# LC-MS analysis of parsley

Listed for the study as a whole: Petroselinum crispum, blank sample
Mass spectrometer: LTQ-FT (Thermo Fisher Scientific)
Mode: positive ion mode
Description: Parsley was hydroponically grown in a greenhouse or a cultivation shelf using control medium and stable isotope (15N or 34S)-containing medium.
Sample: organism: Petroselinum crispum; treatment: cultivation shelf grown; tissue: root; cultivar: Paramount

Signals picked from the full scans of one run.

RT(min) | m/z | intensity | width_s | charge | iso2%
12.43 | 525.2021 | 6.7e5 | 12 | 1 | 3
12.43 | 1047.3020 | 5.5e5 | 10 | 1 | 14
12.43 | 667.2287 | 3.3e5 | 10 | 1 | -
12.43 | 1026.3720 | 2.6e5 | 10 | 1 | 15
12.46 | 325.1127 | 4.4e5 | 12 | - | -
12.80 | 489.1923 | 2.1e5 | 11 | 1 | -
12.80 | 1065.3124 | 1.6e5 | 7 | - | -
12.83 | 618.2347 | 6.3e5 | 11 | 1 | 4
12.83 | 960.3511 | 1.7e5 | 7 | 1 | -
12.83 | 432.2073 | 1.5e5 | 11 | 1 | -
12.88 | 325.1125 | 1.7e6 | 26 | - | -
12.88 | 276.1188 | 4.9e5 | 11 | 1 | -
12.88 | 685.2393 | 4.2e5 | 28 | 1 | 9
12.88 | 343.1233 | 2.9e5 | 22 | 1 | -
12.88 | 1027.3554 | 2.8e5 | 24 | 1 | 11
12.88 | 847.2927 | 1.7e5 | 24 | 1 | 10
12.88 | 1369.4715 | 1.5e5 | 24 | 1 | 21
12.88 | 1198.4130 | 1.4e5 | 20 | 1 | -
12.91 | 286.0920 | 6.5e5 | 13 | 1 | -
12.91 | 360.1497 | 5.7e5 | 61 | 1 | -
12.91 | 505.1760 | 2.5e5 | 26 | 1 | -
12.95 | 381.0789 | 7.6e5 | 59 | 1 | 7
12.98 | 649.2180 | 7.1e5 | 17 | 1 | 5
12.98 | 487.1654 | 3.6e5 | 22 | 1 | 5
13.01 | 667.2287 | 2.1e5 | 24 | - | -
13.01 | 388.1811 | 1.4e5 | 24 | 1 | -
13.04 | 458.1865 | 4.5e5 | 13 | 1 | -
13.07 | 326.1161 | 1.9e5 | 26 | 1 | -
13.07 | 490.1765 | 1.4e5 | 19 | 1 | -
13.26 | 1065.3122 | 1.6e5 | 38 | 1 | -
13.29 | 543.1318 | 4.5e5 | 20 | 1 | 6
13.29 | 522.2024 | 3.6e5 | 16 | 1 | 4
13.29 | 489.1924 | 1.9e5 | 40 | - | -
13.40 | 723.1951 | 4.6e5 | 39 | - | -
13.43 | 1044.3829 | 2.1e5 | 44 | - | -
13.52 | 702.2655 | 5.1e5 | 44 | 1 | -
13.81 | 522.2024 | 3.9e5 | 9 | 1 | -
13.81 | 543.1317 | 3.2e5 | 7 | 1 | 8
13.81 | 864.3187 | 2.0e5 | 7 | 1 | -
13.81 | 256.0815 | 1.5e5 | 9 | - | -
13.90 | 664.1161 | 3.7e5 | 6 | 1 | -
13.90 | 621.1868 | 2.4e5 | 8 | 1 | -
13.90 | 638.2133 | 1.6e5 | 6 | 1 | -
13.90 | 607.2077 | 1.5e5 | 6 | 1 | -
13.90 | 622.2548 | 1.4e5 | 8 | - | -
13.92 | 263.0872 | 6.1e5 | 8 | 1 | -
13.92 | 570.1707 | 4.1e5 | 8 | 1 | -
13.92 | 380.1660 | 3.7e5 | 8 | 1 | -
13.92 | 332.1337 | 3.4e5 | 8 | 1 | -
13.92 | 738.2657 | 2.9e5 | 6 | 1 | -
13.92 | 613.1588 | 2.3e5 | 8 | 1 | -
13.92 | 460.2021 | 2.3e5 | 13 | 1 | -
13.92 | 392.1661 | 1.6e5 | 6 | - | -
13.92 | 552.8733 | 1.4e5 | 9 | - | -
13.94 | 502.2123 | 2.0e6 | 8 | 1 | 2
13.94 | 308.0908 | 8.1e5 | 8 | 1 | 6
13.94 | 692.2170 | 6.5e5 | 8 | 1 | -
13.94 | 326.1443 | 3.4e5 | 9 | 1 | -
13.94 | 514.2125 | 2.4e5 | 8 | - | -
13.94 | 614.3051 | 1.6e5 | 10 | - | -
13.97 | 769.2601 | 3.1e5 | 7 | 1 | -
13.97 | 339.0919 | 2.1e5 | 10 | 1 | -
13.97 | 786.2869 | 1.4e5 | 8 | - | -
14.00 | 402.1603 | 2.7e5 | 10 | 1 | -
14.00 | 423.0896 | 2.1e5 | 10 | 1 | -
14.24 | 564.1763 | 1.5e5 | 18 | 1 | 6
14.24 | 585.1058 | 1.4e5 | 18 | 1 | 7
14.58 | 492.1740 | 2.5e5 | 21 | 1 | 4
14.58 | 381.0789 | 1.7e5 | 52 | 1 | 7
14.67 | 360.1496 | 2.2e5 | 105 | - | -
17.59 | 470.1863 | 1.5e5 | 72 | 1 | 3
18.13 | 523.2208 | 2.0e5 | 61 | 1 | -
18.24 | 522.2169 | 9.7e5 | 59 | - | -
18.30 | 358.1703 | 2.2e5 | 124 | - | -
20.25 | 570.1704 | 2.1e5 | 5 | - | -
20.28 | 308.0907 | 5.1e5 | 7 | 1 | -
20.28 | 664.1156 | 2.0e5 | 7 | 1 | -
20.28 | 490.1948 | 1.9e5 | 7 | 1 | 6
20.39 | 550.1971 | 1.9e5 | 17 | 1 | 4
20.67 | 472.2383 | 2.7e5 | 35 | 1 | -
20.87 | 358.1702 | 3.7e5 | 36 | - | -
21.32 | 514.1761 | 2.8e5 | 16 | 1 | 3
21.36 | 470.1863 | 3.5e5 | 31 | 1 | 2
21.36 | 402.1602 | 2.8e5 | 20 | 1 | -
21.36 | 742.2965 | 2.1e5 | 22 | 1 | 8
21.46 | 338.1443 | 2.1e5 | 20 | - | -
21.60 | 358.1702 | 6.0e5 | 49 | 1 | 2
22.26 | 698.3064 | 4.4e5 | 144 | - | -
22.54 | 358.1702 | 4.9e5 | 42 | - | -
23.49 | 472.2380 | 4.8e5 | 25 | 1 | 2
23.84 | 552.2278 | 2.1e5 | 14 | 1 | 3
23.97 | 522.2173 | 1.9e5 | 24 | 1 | 4
24.51 | 472.2382 | 3.2e5 | 20 | 1 | 2
24.78 | 481.1049 | 5.1e5 | 41 | 1 | 7
24.82 | 538.1269 | 1.8e5 | 38 | 1 | 8
24.88 | 821.2432 | 1.6e5 | 14 | 1 | 9
24.98 | 698.3057 | 5.7e6 | 14 | 1 | 4
24.98 | 358.1702 | 2.0e6 | 18 | 1 | 1
24.98 | 473.1866 | 4.5e5 | 10 | 1 | 2
24.98 | 605.2292 | 3.7e5 | 10 | 1 | 3
24.98 | 719.2379 | 2.0e5 | 16 | 1 | 5
24.98 | 386.2022 | 1.6e5 | 18 | 1 | -
24.98 | 703.2638 | 1.5e5 | 18 | 1 | 8
24.98 | 295.1022 | 1.5e5 | 10 | 1 | -
24.98 | 1038.4478 | 1.4e5 | 14 | 1 | 14
25.34 | 379.2697 | 7.3e5 | 12 | 1 | 2
25.63 | 422.1109 | 1.4e5 | 13 | 1 | 4
25.94 | 481.1047 | 7.6e5 | 13 | 1 | 7
26.13 | 538.1262 | 6.2e5 | 12 | 1 | 7
26.31 | 416.1757 | 1.4e5 | 13 | 1 | -
27.59 | 488.1605 | 3.1e5 | 23 | 1 | 3
27.80 | 372.1858 | 7.2e5 | 18 | 1 | 2
27.80 | 726.3382 | 4.2e5 | 14 | 1 | 6
28.02 | 322.2121 | 3.0e5 | 20 | 1 | -
28.22 | 372.1858 | 1.0e6 | 14 | 1 | 1
28.22 | 726.3377 | 8.4e5 | 10 | 1 | 6
28.22 | 488.1608 | 1.5e5 | 14 | 1 | 2
28.29 | 520.2383 | 4.2e5 | 16 | 1 | 2
28.56 | 322.2120 | 1.1e6 | 15 | 1 | 1
28.74 | 312.1286 | 2.2e5 | 16 | 1 | -
28.74 | 589.1968 | 1.9e5 | 12 | 1 | 4
28.74 | 606.2232 | 1.5e5 | 12 | 1 | -
28.83 | 460.1806 | 6.7e5 | 23 | 1 | 1
29.26 | 322.2119 | 1.4e6 | 11 | 1 | 1
30.69 | 430.1914 | 1.8e5 | 15 | 1 | 2
31.08 | 446.2227 | 1.4e5 | 17 | 1 | 2
31.11 | 474.2540 | 1.6e5 | 17 | 1 | 2
33.63 | 593.1969 | 2.7e5 | 13 | 1 | 4
33.67 | 205.0962 | 1.9e5 | 20 | 1 | -
33.70 | 205.0970 | 2.7e5 | 21 | 1 | -
33.76 | 620.2076 | 5.6e5 | 13 | 1 | 5
33.85 | 651.2386 | 4.5e5 | 12 | 1 | 5
34.20 | 464.1756 | 5.1e5 | 31 | 1 | 2
34.37 | 682.2546 | 2.0e5 | 24 | 1 | -
34.37 | 665.2281 | 1.8e5 | 21 | 1 | 5
34.94 | 351.1773 | 1.5e5 | 10 | 1 | -
35.01 | 667.2430 | 7.9e5 | 23 | 1 | 4
35.01 | 684.2695 | 6.9e5 | 21 | 1 | 5
35.43 | 682.2546 | 1.5e5 | 21 | 1 | -
35.91 | 555.3174 | 1.8e5 | 16 | 1 | 5
36.05 | 485.2222 | 4.3e5 | 33 | 1 | 2
36.12 | 611.1604 | 1.7e5 | 19 | 1 | 5
36.54 | 641.1705 | 2.4e5 | 18 | 1 | 6
36.77 | 770.2707 | 1.6e5 | 19 | 1 | 10
36.80 | 595.1645 | 9.0e5 | 20 | 1 | 3
36.94 | 363.1910 | 3.8e5 | 16 | 1 | 1
37.33 | 420.1858 | 5.5e5 | 15 | 1 | 1
37.33 | 822.3386 | 1.6e5 | 13 | 1 | 10
37.67 | 521.2011 | 4.2e5 | 27 | 1 | 4
37.67 | 556.2385 | 3.1e5 | 54 | 1 | 4
37.71 | 727.2071 | 3.3e5 | 17 | 1 | 7
37.85 | 714.2812 | 2.6e5 | 15 | 1 | 6
38.12 | 377.1452 | 3.5e5 | 16 | 1 | 1
38.85 | 697.1603 | 2.6e5 | 17 | 1 | 6
38.89 | 550.1763 | 1.8e5 | 25 | 1 | -
39.35 | 679.2217 | 1.1e6 | 25 | 1 | 6
39.35 | 714.2598 | 4.6e5 | 23 | 1 | -
39.66 | 526.2277 | 9.8e5 | 23 | 1 | 2
39.69 | 491.1903 | 1.9e6 | 21 | 1 | 2
40.03 | 457.2176 | 4.3e5 | 17 | 1 | 2
40.08 | 800.2814 | 3.4e5 | 17 | 1 | 8
40.43 | 813.2073 | 3.1e5 | 15 | 1 | 9
41.19 | 552.2277 | 1.5e6 | 15 | 1 | 2
41.19 | 1086.4247 | 1.4e5 | 13 | 1 | 16
41.26 | 373.1126 | 3.7e5 | 23 | 1 | -
41.26 | 390.1393 | 1.6e5 | 23 | 1 | -
41.51 | 491.1757 | 1.5e5 | 17 | 1 | -
41.54 | 498.1967 | 1.6e5 | 17 | 1 | 2
41.78 | 765.2229 | 3.6e5 | 23 | 1 | 11
41.78 | 800.2606 | 1.5e5 | 23 | 1 | 9
41.85 | 599.1964 | 3.9e5 | 14 | 1 | 4
41.89 | 436.2174 | 1.8e5 | 18 | 1 | -
42.09 | 609.1442 | 5.5e5 | 14 | 1 | 5
42.32 | 512.1759 | 2.1e5 | 18 | 1 | 4
42.49 | 484.2750 | 1.9e5 | 16 | 1 | -
42.52 | 484.3015 | 1.8e5 | 10 | 1 | -
42.55 | 727.2071 | 3.7e5 | 16 | 1 | 7
42.78 | 608.2188 | 1.6e5 | 16 | 1 | -
42.82 | 311.1276 | 1.6e5 | 12 | 1 | -
42.89 | 699.2802 | 2.6e5 | 14 | 1 | 11
42.89 | 503.1802 | 1.6e5 | 18 | 1 | -
42.89 | 341.1383 | 1.4e5 | 18 | 1 | -
42.92 | 503.1901 | 3.7e6 | 18 | 1 | 2
42.92 | 538.2277 | 1.2e6 | 21 | 1 | 3
42.92 | 1058.4245 | 2.7e5 | 18 | 1 | 19
43.04 | 638.2279 | 1.7e6 | 15 | 1 | 4
43.14 | 595.1655 | 1.4e5 | 12 | 1 | -
43.35 | 697.1964 | 6.9e5 | 12 | 1 | 7
43.49 | 815.2752 | 5.3e5 | 15 | 1 | 10
43.52 | 638.2276 | 2.1e6 | 17 | 1 | 4
43.80 | 671.2176 | 2.9e5 | 14 | 1 | -
43.80 | 688.2442 | 1.7e5 | 14 | 1 | 8
44.53 | 470.1654 | 1.8e5 | 17 | 1 | -
44.80 | 695.1451 | 3.1e5 | 16 | 1 | 7
44.96 | 909.3296 | 5.1e5 | 11 | 1 | 12
44.99 | 724.2271 | 3.7e6 | 19 | 1 | 5
44.99 | 729.1854 | 1.4e5 | 21 | 1 | 9
45.02 | 497.1136 | 5.1e5 | 17 | 1 | -
45.02 | 724.2040 | 1.8e5 | 19 | 1 | -
45.05 | 707.2038 | 3.6e5 | 17 | 1 | 6
